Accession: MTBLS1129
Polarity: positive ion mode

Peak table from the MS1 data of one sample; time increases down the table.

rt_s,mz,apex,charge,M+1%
135,166.039,1.4e4,-,-
135,315.093,1.3e4,-,-
135,242.011,1.3e4,-,-
135,113.523,1.1e4,-,-
135,466.215,1.0e4,2,49
135,122.528,9.7e3,-,-
135,104.518,7.2e3,-,-
135,218.148,7.2e3,-,-
135,309.988,7.1e3,-,-
135,353.047,6.7e3,-,-
135,314.969,6.2e3,-,-
136,391.231,1.3e4,3,48
136,532.284,9.1e3,1,30
136,266.648,9.0e3,-,-
136,364.716,7.4e3,-,-
136,364.967,7.1e3,-,-
136,390.211,5.8e3,-,-
136,318.178,1.6e4,3,78
136,368.218,1.4e4,2,37
136,270.191,5.5e3,-,-
136,476.761,3.4e4,2,49
136,373.723,1.3e4,2,47
136,462.226,8.0e3,2,43
136,428.259,8.0e3,-,-
136,330.824,5.6e3,-,-
136,414.173,5.4e3,-,-
136,312.170,5.3e3,-,-
137,70.013,5.6e3,-,-
137,291.101,2.5e4,1,16
137,313.083,8.3e3,-,-
137,379.711,6.7e3,-,-
137,366.194,1.1e4,-,-
137,366.523,6.5e3,3,49
137,389.202,6.4e3,-,-
137,239.966,6.0e3,1,24
137,177.955,6.0e3,-,-
138,340.683,1.7e4,2,35
138,273.951,6.8e3,-,-
138,359.655,5.6e3,-,-
138,557.789,5.3e3,-,-
138,372.717,5.1e3,-,-
138,142.976,2.6e4,-,-
138,239.149,1.2e4,-,-
138,136.061,1.1e4,-,-
138,272.933,6.1e3,-,-
138,298.097,2.7e4,-,-
138,345.150,2.5e4,-,-
138,364.958,8.9e3,-,-
138,320.077,5.8e3,-,-
138,439.226,1.3e4,-,-
138,347.691,9.9e3,-,-
138,483.152,9.3e3,-,-
138,271.592,8.3e3,-,-
139,566.257,4.1e4,2,47
139,641.835,3.0e4,2,70
139,428.225,2.6e4,3,72
139,440.875,1.5e4,3,67
139,375.189,1.5e4,1,17
139,504.230,1.4e4,-,-
139,449.693,1.1e4,2,46
139,597.314,1.1e4,2,57
139,546.787,9.9e3,-,-
139,390.489,9.0e3,3,59
139,567.257,7.2e3,2,35
139,585.230,5.6e3,-,-
139,443.757,5.6e3,-,-
139,356.192,5.6e3,-,-
139,569.323,5.2e3,-,-
139,490.249,1.6e4,1,23
139,334.158,1.1e4,-,-
139,346.858,8.7e3,-,-
139,557.756,8.3e3,-,-
139,264.604,7.0e3,-,-
139,629.361,2.3e4,1,28
139,348.176,1.9e4,-,-
139,537.786,1.6e4,1,20
139,673.321,1.0e4,-,-
139,336.205,5.3e3,-,-
140,229.152,1.8e4,-,-
140,243.181,1.8e4,-,-
140,166.122,1.5e4,1,13
140,651.341,9.0e3,1,34
140,346.219,7.3e3,-,-
140,423.253,6.1e3,2,54
140,217.080,5.4e3,-,-
140,485.358,3.6e4,1,24
140,227.078,3.2e4,-,-
140,142.065,3.1e4,-,-
140,130.064,2.7e4,1,16
140,447.131,1.3e4,-,-
140,133.086,1.1e4,-,-
140,460.922,8.9e3,-,-
140,91.054,8.1e3,-,-
140,302.080,5.2e3,-,-
140,289.049,3.1e4,1,16
140,243.044,1.7e4,-,-
140,160.076,1.3e4,-,-
140,306.039,1.3e4,-,-
140,284.068,1.0e4,-,-
140,373.000,8.7e3,-,-
140,435.237,7.2e3,-,-
140,341.010,6.7e3,-,-
140,329.199,6.0e3,-,-
140,273.071,5.5e3,-,-
141,279.086,1.7e4,-,-
141,705.555,6.3e3,-,-
141,705.763,5.2e3,-,-
141,796.292,5.2e3,-,-
141,416.248,1.3e4,2,43
141,588.299,8.3e3,2,39
141,588.132,7.8e3,3,64
142,708.361,1.4e4,2,50
142,566.890,1.2e4,-,-
142,708.608,1.1e4,-,-
142,567.093,1.0e4,-,-
142,708.103,7.8e3,-,-
142,567.286,7.2e3,-,-
142,566.687,7.6e3,-,-
142,126.989,5.3e3,-,-
142,475.484,8.1e3,-,-
142,177.954,6.0e3,-,-
143,410.229,1.3e4,-,-
143,577.256,7.3e3,-,-
143,335.853,6.6e3,-,-
143,185.023,6.6e3,-,-
143,114.091,1.8e4,-,-
143,367.206,5.2e3,3,55
143,490.604,9.8e3,-,-
143,350.598,9.3e3,2,31
143,410.461,8.7e3,2,51
143,682.038,5.3e3,3,104
143,682.252,5.1e3,-,-
143,546.939,1.2e4,3,96
143,801.432,7.5e3,-,-
143,401.721,7.3e3,-,-
143,490.947,5.7e3,-,-
143,480.943,5.6e3,-,-
144,449.691,2.0e4,-,-
144,364.615,1.3e4,2,32
144,690.274,1.2e4,1,34
144,873.514,1.1e4,1,45
144,272.933,7.0e3,-,-
144,468.662,6.8e3,2,49
144,396.715,6.8e3,-,-
144,448.250,1.3e4,2,83
144,459.244,1.2e4,-,-
144,456.234,1.0e4,-,-
144,304.493,8.6e3,-,-
144,419.898,7.7e3,3,64
144,312.779,7.1e3,3,53
144,692.383,6.4e3,-,-
144,218.151,5.8e3,-,-
144,573.304,2.3e4,2,67
144,521.285,8.9e3,-,-
145,488.726,6.5e3,-,-
145,346.218,5.3e3,-,-
145,329.692,1.8e4,2,35
145,321.625,1.4e4,-,-
145,655.847,1.3e4,2,66
145,604.291,1.3e4,-,-
145,437.907,1.2e4,-,-
145,596.322,8.1e3,2,79
145,663.328,2.6e4,2,76
145,455.209,2.2e4,3,64
145,332.172,2.1e4,2,26
145,341.658,1.9e4,-,-
145,332.424,1.6e4,-,-
145,437.568,1.4e4,-,-
145,341.908,1.4e4,-,-
145,450.215,1.2e4,3,60
145,362.189,1.2e4,-,-
145,442.773,7.5e3,-,-
145,339.160,6.9e3,-,-
145,448.572,6.0e3,3,49
146,457.221,2.5e4,2,47
146,549.751,1.0e4,2,56
146,477.215,7.9e3,-,-
146,487.508,7.6e3,-,-
146,676.336,7.2e3,2,57
146,429.472,6.9e3,2,42
146,487.255,6.0e3,2,67
146,682.317,5.4e3,-,-
146,470.778,5.4e3,-,-
146,408.729,5.3e3,-,-
146,505.281,3.2e4,3,70
146,485.208,3.0e4,2,49
146,464.570,2.0e4,3,60
146,160.075,1.5e4,-,-
146,336.458,9.6e3,-,-
146,572.292,8.5e3,3,92
146,379.211,8.4e3,-,-
146,366.839,8.1e3,-,-
146,533.868,7.5e3,-,-
146,178.086,6.6e3,-,-
146,439.723,5.2e3,-,-
146,283.175,2.1e4,-,-
146,475.913,1.1e4,3,78
146,667.077,9.2e3,-,-
146,534.068,7.3e3,-,-
146,379.467,7.2e3,-,-
146,666.832,6.1e3,2,110
146,586.293,6.0e3,2,62
147,513.268,2.8e4,-,-
147,381.610,2.7e4,2,33
147,373.621,1.4e4,2,36
147,155.154,1.1e4,-,-
147,354.648,1.0e4,2,55
147,746.240,9.6e3,-,-
147,242.094,8.1e3,-,-
147,514.264,7.5e3,-,-
147,664.349,7.1e3,-,-
147,174.056,7.0e3,-,-
147,254.742,5.9e3,-,-
147,533.663,5.8e3,-,-
147,466.778,5.4e3,2,59
147,498.269,1.5e4,2,30
147,357.143,1.2e4,-,-
147,675.327,1.2e4,-,-
147,663.691,9.3e3,3,122
147,363.634,8.5e3,2,35
147,372.457,7.5e3,-,-
147,496.274,6.5e3,3,84
147,343.661,5.4e3,-,-
148,255.942,1.1e4,-,-
148,335.897,1.0e4,-,-
148,336.144,7.9e3,-,-
148,587.285,7.6e3,-,-
148,442.199,7.3e3,-,-
148,447.525,2.9e4,3,63
148,471.204,2.8e4,3,67
148,255.945,1.0e4,-,-
148,596.313,7.9e3,2,71
148,177.951,6.2e3,-,-
149,691.368,2.6e4,2,71
149,687.823,2.4e4,1,13
149,454.729,1.8e4,2,66
149,435.545,1.3e4,-,-
149,473.896,1.2e4,3,104
149,646.843,9.7e3,2,78
149,443.689,8.2e3,2,58
149,437.735,7.7e3,-,-
149,459.556,7.2e3,-,-
149,706.294,6.8e3,2,78
149,466.210,6.4e3,-,-
149,355.682,6.0e3,-,-
149,218.151,5.7e3,-,-
149,459.218,1.9e4,-,-
149,430.887,1.3e4,-,-
149,488.285,1.2e4,-,-
149,197.172,1.2e4,-,-
149,353.655,1.1e4,-,-
149,473.903,1.1e4,3,115
149,353.904,9.2e3,-,-
149,304.159,6.0e3,-,-
149,479.201,5.5e3,-,-
149,715.833,2.7e4,2,67
149,490.541,1.5e4,3,49
149,301.119,1.3e4,1,16
149,534.741,1.1e4,2,53
149,367.907,8.7e3,-,-
149,257.975,5.4e3,-,-
149,424.901,1.1e4,3,72
149,481.246,9.2e3,2,52
149,368.163,7.4e3,-,-
150,760.880,3.8e4,2,85
150,779.853,2.0e4,2,79
150,174.021,1.2e4,-,-
150,515.256,1.0e4,3,74
150,465.233,3.2e4,-,-
150,771.869,1.5e4,2,81
150,514.914,1.1e4,-,-
150,532.887,1.0e4,3,79
150,507.592,8.6e3,-,-
150,399.919,6.9e3,-,-
150,352.219,1.4e4,2,39
150,545.870,8.5e3,-,-
150,545.467,6.5e3,-,-
151,545.669,8.4e3,-,-
151,500.606,7.0e3,3,60
151,470.726,5.9e3,-,-
151,316.051,2.7e4,-,-
151,198.938,1.9e4,-,-
151,429.251,1.3e4,-,-
151,273.954,1.3e4,-,-
151,120.079,1.1e4,-,-
151,231.907,1.1e4,-,-
151,101.949,9.4e3,-,-
151,585.371,9.4e3,-,-
151,597.308,5.5e3,3,85
152,535.882,3.2e4,3,86
152,490.211,2.6e4,-,-
152,393.431,1.9e4,-,-
152,512.251,1.1e4,-,-
152,383.189,9.7e3,-,-
152,398.674,7.6e3,-,-
152,557.252,7.5e3,2,61
152,688.360,7.0e3,1,39
152,913.411,5.6e3,-,-
152,411.651,5.5e3,-,-
152,761.309,3.4e4,1,32
152,409.524,3.2e4,3,80
152,400.132,3.0e4,2,34
152,776.357,2.9e4,2,78
152,402.165,2.9e4,2,36
152,488.284,2.1e4,1,25
152,617.322,2.0e4,1,29
152,388.681,2.0e4,-,-
152,530.557,1.8e4,3,88
152,388.932,1.7e4,-,-
152,803.317,1.6e4,2,79
152,417.246,1.4e4,-,-
152,795.325,1.3e4,-,-
152,528.553,1.3e4,3,55
152,589.314,1.3e4,-,-
152,381.157,1.1e4,-,-
152,548.530,1.1e4,-,-
152,622.290,9.6e3,-,-
152,457.215,9.2e3,1,22
152,504.581,9.1e3,3,91
152,525.234,9.0e3,3,59
152,842.373,8.9e3,-,-
152,398.421,8.7e3,-,-
152,146.060,8.2e3,-,-
152,490.880,7.7e3,-,-
152,314.343,7.2e3,-,-
152,745.374,7.1e3,-,-
152,304.160,6.7e3,-,-
152,543.538,6.3e3,3,76
152,531.555,6.1e3,-,-
152,814.807,6.1e3,-,-
152,350.597,5.4e3,-,-
152,538.210,5.1e3,-,-
152,605.792,9.3e3,-,-
152,397.416,8.3e3,-,-
152,307.901,5.8e3,-,-
152,541.210,5.5e3,-,-
153,521.269,2.9e4,-,-
153,307.394,2.3e4,-,-
153,613.779,2.2e4,-,-
153,360.188,1.7e4,-,-
153,397.076,1.6e4,-,-
153,263.138,1.6e4,-,-
153,437.753,1.4e4,2,50
153,463.755,1.1e4,-,-
153,588.524,9.3e3,-,-
153,551.281,8.2e3,2,88
153,690.881,7.9e3,2,75
153,456.728,7.8e3,-,-
153,405.225,6.8e3,-,-
153,130.159,6.7e3,-,-
153,304.821,6.3e3,3,62
153,784.697,5.9e3,-,-
153,422.501,5.9e3,-,-
153,404.533,5.5e3,-,-
153,460.925,2.2e4,3,66
153,560.253,1.6e4,3,85
153,820.898,1.4e4,2,88
153,588.778,1.1e4,-,-
153,839.869,6.9e3,2,78
153,473.576,6.0e3,-,-
153,355.436,5.4e3,-,-
153,471.221,1.7e4,2,51
154,327.202,3.1e4,1,18
154,344.226,1.9e4,-,-
154,255.945,1.1e4,-,-
154,653.321,8.4e3,-,-
154,500.192,7.3e3,-,-
154,470.010,6.5e3,-,-
154,236.999,5.3e3,-,-
154,334.135,5.2e3,-,-
154,519.250,3.8e4,2,45
154,424.904,1.2e4,-,-
154,381.672,9.5e3,-,-
154,538.219,5.9e3,-,-
154,555.586,5.2e3,-,-
154,428.200,5.2e3,-,-
154,566.732,2.1e4,2,52
154,570.258,1.7e4,2,52
154,465.244,9.6e3,-,-
154,390.806,9.0e3,-,-
154,520.248,6.3e3,-,-
155,372.219,2.0e4,2,42
155,695.359,2.0e4,2,80
155,379.242,9.0e3,-,-
155,510.725,8.9e3,-,-
155,425.898,7.5e3,3,49
155,340.819,1.7e4,-,-
155,526.296,1.7e4,-,-
155,526.041,1.6e4,2,65
155,358.197,9.0e3,-,-
155,701.057,5.3e3,3,95
155,218.148,5.3e3,-,-
156,401.837,3.1e4,3,55
156,461.270,2.6e4,2,48
156,471.594,1.2e4,3,57
156,602.250,1.1e4,-,-
156,386.731,9.5e3,2,51
156,554.288,6.6e3,-,-
156,414.486,6.5e3,-,-
156,594.268,5.7e3,-,-
